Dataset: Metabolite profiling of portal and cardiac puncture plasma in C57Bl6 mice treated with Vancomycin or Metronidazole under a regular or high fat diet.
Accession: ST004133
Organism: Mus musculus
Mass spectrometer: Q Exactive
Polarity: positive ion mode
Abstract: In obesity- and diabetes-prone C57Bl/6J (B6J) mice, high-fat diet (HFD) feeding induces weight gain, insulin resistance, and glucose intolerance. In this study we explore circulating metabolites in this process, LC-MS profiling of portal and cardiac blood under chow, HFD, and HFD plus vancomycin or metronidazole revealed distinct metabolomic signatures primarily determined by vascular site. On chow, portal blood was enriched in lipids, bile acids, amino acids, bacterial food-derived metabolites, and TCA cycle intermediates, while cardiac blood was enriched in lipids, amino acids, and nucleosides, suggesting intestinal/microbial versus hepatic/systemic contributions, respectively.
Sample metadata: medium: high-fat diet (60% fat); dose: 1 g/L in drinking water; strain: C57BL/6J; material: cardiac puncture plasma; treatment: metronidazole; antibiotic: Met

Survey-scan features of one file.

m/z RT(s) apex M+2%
353.142 390 7.6e5 -
128.070 390 1.8e5 -
409.288 390 1.7e6 3
214.154 390 5.0e5 -
264.193 390 2.8e5 -
90.274 390 1.8e5 -
156.137 390 4.0e5 -
254.196 391 1.7e5 -
449.281 391 1.7e6 4
373.123 391 4.1e5 -
128.106 391 3.6e5 -
116.106 391 2.2e5 -
114.065 391 8.7e5 -
272.206 391 8.2e5 -
100.111 391 6.5e5 -
106.823 391 2.9e5 -
146.153 391 4.7e5 -
218.047 391 1.7e5 -
101.070 392 8.1e5 -
173.077 392 4.5e5 -
156.101 392 3.9e5 -
365.113 392 1.7e5 -
124.086 392 5.4e5 -
140.999 392 2.8e5 -
399.305 393 7.0e5 -
90.976 393 4.9e5 -
115.069 393 1.3e6 -
394.182 394 6.6e5 35
123.091 394 2.0e5 -
240.179 394 1.8e5 -
200.073 394 8.6e5 -
357.345 394 3.1e5 -
201.068 394 2.6e5 -
158.153 394 2.5e5 -
249.105 394 1.4e6 -
160.132 394 4.5e5 -
289.044 394 6.6e5 -
291.043 394 3.3e5 -
354.297 394 2.0e5 -
790.566 395 2.4e6 -
520.330 395 8.8e5 -
86.071 395 4.0e5 -
376.163 395 2.1e5 -
115.062 395 8.1e5 -
489.222 395 2.9e5 -
456.402 395 2.7e5 -
790.603 395 9.4e5 12
354.182 395 1.0e6 6
155.080 395 2.1e5 -
604.350 396 8.1e5 6
280.073 396 4.9e5 -
415.300 396 3.9e5 -
766.602 396 3.7e5 -
454.386 396 2.4e5 -
286.128 396 2.2e5 -
350.180 396 2.0e5 -
372.161 396 2.2e5 -
340.282 396 1.8e5 -
259.103 397 2.9e5 -
767.606 397 1.7e5 -
795.601 397 1.1e6 -
86.949 397 6.1e5 -
87.060 397 2.8e5 -
89.617 397 2.8e5 -
89.615 398 2.0e5 -
794.598 398 2.2e6 -
427.386 398 2.8e5 -
796.576 398 2.3e6 -
146.092 398 3.8e5 -
249.059 399 1.7e5 -
792.582 399 1.3e6 -
87.173 399 4.3e5 -
146.059 399 2.3e5 -
796.612 399 8.5e5 12
227.078 399 2.0e5 -
159.091 400 6.0e5 -
87.171 400 4.0e5 -
792.545 400 3.2e5 -
87.060 400 2.4e6 -
195.638 400 4.4e5 -
778.531 400 2.6e5 -
132.080 400 1.7e5 -
376.310 400 1.7e5 -
195.889 400 1.7e5 -
428.371 400 9.8e5 -
87.396 400 1.8e6 -
157.075 400 1.6e5 -
426.355 401 2.2e6 -
74.096 401 1.8e6 -
768.547 401 5.1e5 -
798.588 401 4.5e5 -
329.314 401 2.2e5 -
196.142 401 2.1e5 -
237.085 401 1.7e5 -
742.569 401 6.5e5 -
87.508 401 2.1e6 -
117.065 401 1.7e5 -
755.534 401 1.8e5 -
87.174 402 1.6e6 -
87.173 402 9.1e5 -
117.065 402 3.3e5 -
301.119 402 2.8e5 -
196.897 402 2.2e5 -
196.646 402 6.1e5 -
87.619 402 5.5e5 -
84.282 402 1.7e6 -
209.091 402 3.2e5 -
770.561 403 6.5e5 -
787.656 403 5.3e5 -
87.622 403 5.0e5 -
87.733 403 2.4e5 -
399.355 403 2.3e5 -
84.393 403 1.9e6 -
771.599 403 2.1e5 -
193.095 403 2.0e5 -
773.616 404 2.8e5 -
84.507 404 1.7e6 -
424.339 404 4.5e5 -
84.059 404 2.1e5 -
270.216 404 1.7e5 -
425.343 405 2.6e5 -
84.617 405 4.7e5 -
84.730 405 1.9e5 -
776.602 405 1.8e5 -
184.072 405 1.3e6 -
189.639 405 8.7e5 -
189.889 405 3.1e5 -
84.616 405 2.8e5 -
84.507 406 2.0e6 -
769.553 406 2.8e5 -
160.087 406 2.1e5 -
746.562 406 1.4e6 -
84.619 406 1.0e6 -
640.366 406 1.8e5 -
74.096 406 2.6e6 -
400.339 406 2.4e6 -
781.045 406 2.9e5 -
759.622 407 7.1e5 -
747.566 407 5.5e5 -
744.548 407 1.9e6 -
744.584 407 1.9e6 -
81.393 407 2.3e5 -
730.532 407 2.4e6 -
719.571 407 2.6e5 -
771.059 407 1.9e5 -
216.112 407 1.6e5 -
748.576 408 6.0e5 -
774.556 408 3.9e5 -
754.529 408 2.8e5 -
774.628 408 2.5e5 -
782.051 408 1.9e5 -
81.616 408 9.6e5 -
81.615 408 5.7e5 -
398.323 408 5.5e5 -
84.731 408 1.8e5 -
704.515 408 1.7e5 -
84.507 408 1.1e6 -
564.355 408 5.7e5 -
718.568 408 5.4e5 -
81.728 408 3.9e5 -
81.727 408 2.3e5 -
102.127 408 1.3e6 -
206.091 408 9.9e5 -
234.097 408 6.6e5 -
232.081 408 5.3e5 -
158.091 409 2.6e6 -
720.547 409 5.7e5 -
228.073 409 5.5e5 -
88.075 409 3.7e5 -
254.063 409 3.1e5 -
768.543 409 1.9e5 -
768.580 409 1.8e5 -
720.583 409 1.4e6 13
649.378 409 3.3e5 -
706.532 409 1.6e6 12
301.282 409 1.2e6 -
371.324 409 5.4e5 -
130.049 409 2.1e5 -
226.057 409 1.7e5 -
191.080 410 2.6e6 -
193.096 410 2.4e6 -
128.130 410 1.4e6 -
648.375 410 1.0e6 -
176.069 410 8.6e5 -
347.139 410 4.5e5 -
393.306 410 3.8e5 -
114.065 410 2.7e5 -
252.180 410 2.0e5 -
396.308 410 1.8e5 -
272.206 410 3.9e5 -
728.514 410 1.9e5 -
369.121 410 1.9e5 -
250.178 410 1.8e5 -
213.062 410 1.5e6 -
144.981 411 1.1e6 58
103.054 411 2.1e5 -
653.330 411 1.8e5 -
742.566 411 1.6e5 -
131.048 411 4.3e5 -
167.083 411 2.7e5 -
